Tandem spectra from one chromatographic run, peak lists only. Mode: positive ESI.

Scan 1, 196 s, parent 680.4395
strong (>30%): 515.0773 516.0543 663.5014
medium (5-30%): 493.2474 517.0931 532.4288 598.1262 599.1411 662.6505
weak (<5%): 531.5194 533.3589 597.1998 613.4788

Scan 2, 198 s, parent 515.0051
strong (>30%): 104.9920 186.9951 268.9982

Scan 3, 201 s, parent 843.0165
strong (>30%): 663.3547 679.1592 817.2189 825.7446
medium (5-30%): 269.1369 289.2691 323.1090 327.0922 355.2939 417.3239 423.2651 465.3639 467.2496 543.3026 563.3041 567.3990 597.3035 614.3539 625.4078 655.3843 657.9234 711.3531 721.1312 738.6323 742.8450 761.2388 767.3782 780.5499

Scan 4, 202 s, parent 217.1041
strong (>30%): 155.0287 173.0878 199.0614
medium (5-30%): 63.0029 103.0488 115.1071 129.0217 129.9502 143.0259 156.9196 170.1158 172.1300 175.1610 185.0717 189.2423 198.1967 200.1309
weak (<5%): 87.0653 97.1107 101.0401 104.9354 125.1569 134.8243 140.0976 147.1112 159.0583 161.1456 171.1008

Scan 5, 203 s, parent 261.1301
strong (>30%): 243.1652
medium (5-30%): 106.0324 135.0685 140.1500 149.0152 150.1751 156.1590 158.2047 159.1321 161.0880 163.0838 174.1599 179.0492 180.0320 184.1860 184.9542 189.1443 200.0521 201.1480 203.1920 205.1577 215.2350 219.2769 225.1876 228.0868 229.1560 233.1826 244.1574

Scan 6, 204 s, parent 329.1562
strong (>30%): 255.1197 329.1562
medium (5-30%): 98.9837 123.0414 137.0570 181.0831 183.0623 186.9112 195.0989 197.0780 226.8853
weak (<5%): 125.0205 128.9533 138.0649 139.0719 140.1431 164.9208 165.0529 174.9917 176.0651 176.9871 197.1150 225.0739 237.1098 239.0866

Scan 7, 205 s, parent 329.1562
strong (>30%): 137.0036 253.0021 255.1284
medium (5-30%): 122.9825 175.0189 181.0446 183.0462 195.1665 197.0794 237.2408 239.1240 251.0067 269.2658 271.3249 311.2601
weak (<5%): 80.1123 95.0856 137.9618 152.1046 155.1449 176.0905 177.0322 209.1351 211.2314 225.0402 255.9139 283.2351 297.1238

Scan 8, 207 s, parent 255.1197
strong (>30%): 181.0532 195.0952
medium (5-30%): 122.9435 136.9808 237.1392
weak (<5%): 150.1082 192.0542 219.1997 236.1390 238.1670

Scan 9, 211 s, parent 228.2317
strong (>30%): 170.0650 196.1826 210.1285 211.2661
medium (5-30%): 58.0168 99.0603 106.9876 112.9776 117.0639 125.9848 130.0974 138.0124 139.8566 152.0628 155.1032 165.1738 168.1146 182.1523 183.1707 185.2235 186.0756 192.1785 195.0211 197.1039 197.9675 213.0507
weak (<5%): 110.0354 164.0837

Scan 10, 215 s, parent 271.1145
strong (>30%): 197.0772 229.1222 253.1208
medium (5-30%): 98.8958 111.0680 123.0954 125.0195 129.0084 137.0552 139.0467 144.1663 169.1780 173.0175 180.9872 183.1300 210.1077 211.1761 215.0673 225.1247 226.9474 239.1304 245.0429 254.2386
weak (<5%): 141.1767 147.0672 159.9291 165.1246 207.0381

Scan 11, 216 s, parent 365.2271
strong (>30%): 184.9808 347.2164 348.0637
medium (5-30%): 127.0406 128.9611 174.0998 183.1472 193.2274 203.1425 206.9167 211.1677 214.1216 226.0398 230.1692 234.0049 245.2017 248.1775 253.8954 266.9675 273.1209 284.8794 302.9082 305.0717 320.2192 321.1364 323.0704 324.1193 327.1431

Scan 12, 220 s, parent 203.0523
strong (>30%): 203.0522
weak (<5%): 91.1247 100.0708 100.0760 116.0523 150.0399 161.0961 162.0319 171.8719 189.2052 195.1133

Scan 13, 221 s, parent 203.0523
strong (>30%): 62.0151 115.9803 127.0155 140.0974 147.0739 150.0729 161.1344 169.1858 185.0151 186.1187
medium (5-30%): 70.0388 88.0709 100.9110 115.0964 131.1215 142.0498 167.0210 184.1084

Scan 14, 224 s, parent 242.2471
strong (>30%): 224.1610 225.2542
medium (5-30%): 126.0740 129.9447 168.0823 181.0686 182.1159 184.2390 193.1880 198.1807 201.0805 210.1650 214.1927
weak (<5%): 70.0013 99.0771 111.0360 127.0657 133.0504 141.1246 155.1866 157.1485 166.1922 169.0234 189.1174 196.0754 207.1918 209.1346 215.2647

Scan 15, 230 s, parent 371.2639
strong (>30%): 171.0580
medium (5-30%): 88.9880 132.9664 177.0320 221.0744 265.0892 283.1336 327.1401 353.1320
weak (<5%): 239.1202 336.1678

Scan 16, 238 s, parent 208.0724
strong (>30%): 126.0545 180.1516 190.1079
medium (5-30%): 98.1056 148.1553 189.1415
weak (<5%): 124.1555 126.8995 145.0518 154.1263 163.2044 191.0948

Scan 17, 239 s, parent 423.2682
strong (>30%): 338.1918 365.2450 405.3541 414.8876
medium (5-30%): 137.0532 155.1321 195.0938 199.1481 229.2038 250.2582 256.1491 269.0444 291.3350 295.2676 303.1601 308.2561 323.3022 324.7722 329.3893 335.2428 347.2554 349.2095 363.3107 367.2120 387.3336 391.3709 396.8212 406.2751

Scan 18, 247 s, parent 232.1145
strong (>30%): 172.1643 173.1642 174.1852 205.2313 214.1568 215.2416
medium (5-30%): 111.0375 142.1180 149.1622 158.1527 159.1248 160.1758 171.0784 175.0714 185.1617 190.2443 197.0511 201.2101 202.2303 203.2466
weak (<5%): 100.9324 122.0476 138.1145 170.1719 186.1727 190.9680 204.0970 217.1902

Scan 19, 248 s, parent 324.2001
strong (>30%): 140.1433
medium (5-30%): 94.0793 127.8938 128.9528 131.9332 141.1453 181.1714 248.0034 263.9433 265.1093 266.1085 267.0495 267.1186 268.2780 289.7133 306.1707 306.1976

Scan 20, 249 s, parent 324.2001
strong (>30%): 140.0352 306.1501 307.1855
medium (5-30%): 141.1242 181.0890 183.1680 193.0768 209.0070 210.2032 211.1257 221.0981 226.1924 228.0708 239.0854 240.1106 248.2323 250.2164 251.1717 264.1077 265.0592 266.2262 267.1565 278.1965 279.0802 288.2805 289.2180 292.1597 308.0804

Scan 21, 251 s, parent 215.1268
strong (>30%): 97.0470 123.0467 197.1054
medium (5-30%): 74.0529 95.0816 99.0321 121.0906 137.1143 138.1827 155.0995 156.1233 157.1073 159.1367 169.1166 181.1799 182.1581 198.1857
weak (<5%): 109.0815 113.1416 139.1678 140.1436 141.0326 143.0705 171.1796 173.1421 179.0679 183.1247 187.1901

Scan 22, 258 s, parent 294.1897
strong (>30%): 236.0673 276.1436 277.2109
medium (5-30%): 101.0585 122.9860 130.9984 140.1793 170.0964 181.0610 184.1728 220.2495 231.0798 235.1796 237.0395 258.2659 259.2115
weak (<5%): 97.0942 99.0894 121.0763 139.0634 153.0529 163.0749 175.1898 234.2007 238.1144 241.2396 249.2025 250.0497

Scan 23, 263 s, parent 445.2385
strong (>30%): 180.9933 195.0108 253.0854 313.1247 371.1868 385.2276 429.1166
medium (5-30%): 136.9306 183.0139 196.9994 237.0267 239.0947 255.1237 311.1714 327.2161 427.2689 428.2727
weak (<5%): 123.0003 138.9803 140.0485 267.1790 295.1420 297.1602 325.2401 353.2397 387.1554 413.2621 415.1797

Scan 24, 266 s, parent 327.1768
strong (>30%): 181.0441 195.0829 197.1237 251.0289 253.0885 267.1533 309.2269
medium (5-30%): 122.9583 137.0649 139.0084 140.0402 155.0061 175.0355 177.1550 179.0730 183.1314 193.0673 209.1091 211.1328 239.1259 255.2117 269.2320 281.2365 295.1821 310.2715
weak (<5%): 196.1431 221.1928 223.0153

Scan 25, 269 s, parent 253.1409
strong (>30%): 195.1802 235.1310
medium (5-30%): 123.0838 175.1092 179.1337 193.0929 207.0672 211.1555 217.1835 236.0994
weak (<5%): 109.0659 113.0639 115.0475 125.1540 137.0648 140.1519 151.1276 153.0651 165.1456 169.0865 177.1034 181.1337 189.2344 191.2126 199.2370 221.1133 223.0039 225.1821

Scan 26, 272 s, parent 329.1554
strong (>30%): 197.0390 255.0808
medium (5-30%): 122.9878 136.9483 138.9788 181.0155 182.9975 195.1265 211.0947 239.0616 250.9928 252.9522 269.1433 311.1683
weak (<5%): 95.0322 138.0459 165.0631 237.1582

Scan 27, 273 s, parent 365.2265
strong (>30%): 174.1005 307.1736 347.2619
medium (5-30%): 118.9807 192.9420 201.2299 218.9200 231.0918 232.2318 241.1368 251.1240 265.1761 277.1840 288.2247 289.1364 291.1774 292.2392 305.2699 309.2845 329.2585 333.3412 348.0891
weak (<5%): 149.0114 236.1212 259.2681 281.1449 287.1788 321.2259

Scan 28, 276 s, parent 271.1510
strong (>30%): 271.1509
medium (5-30%): 139.0727 197.1146
weak (<5%): 102.0910 123.0415 138.0651 155.0454 155.0676 170.0447 181.0828 183.0623 197.0802 211.1291 215.0464 239.1025

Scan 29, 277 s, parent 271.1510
strong (>30%): 139.0273 197.0726 239.1375 253.1826
medium (5-30%): 123.0549 138.0931 155.1154 169.1492 170.0882 171.1002 181.1229 183.1144 211.1440 213.0622 215.1392 217.2215 225.1861 254.2472
weak (<5%): 113.1217 121.0051 125.1162 137.1054 153.1092 197.9755 199.1373 235.1844 241.1373 243.2250

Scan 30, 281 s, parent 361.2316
strong (>30%): 343.2578 344.3205
medium (5-30%): 123.1367 126.8635 129.1230 139.0689 155.1147 157.0827 197.1469 211.1628 213.1552 251.1360 252.2711 253.0958 255.2243 261.2122 269.1879 276.1078 287.1436 298.1894 301.1498 315.3105 316.2021 317.2018 318.8929 325.2155 326.2796 329.2664

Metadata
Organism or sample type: Homo sapiens
MS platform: LTQ Orbitrap Velos
Method: lipidomics, positive mode
Treatment: mock infection
Time: 24 hours
Material: Calu-3 2B4 cells
Title: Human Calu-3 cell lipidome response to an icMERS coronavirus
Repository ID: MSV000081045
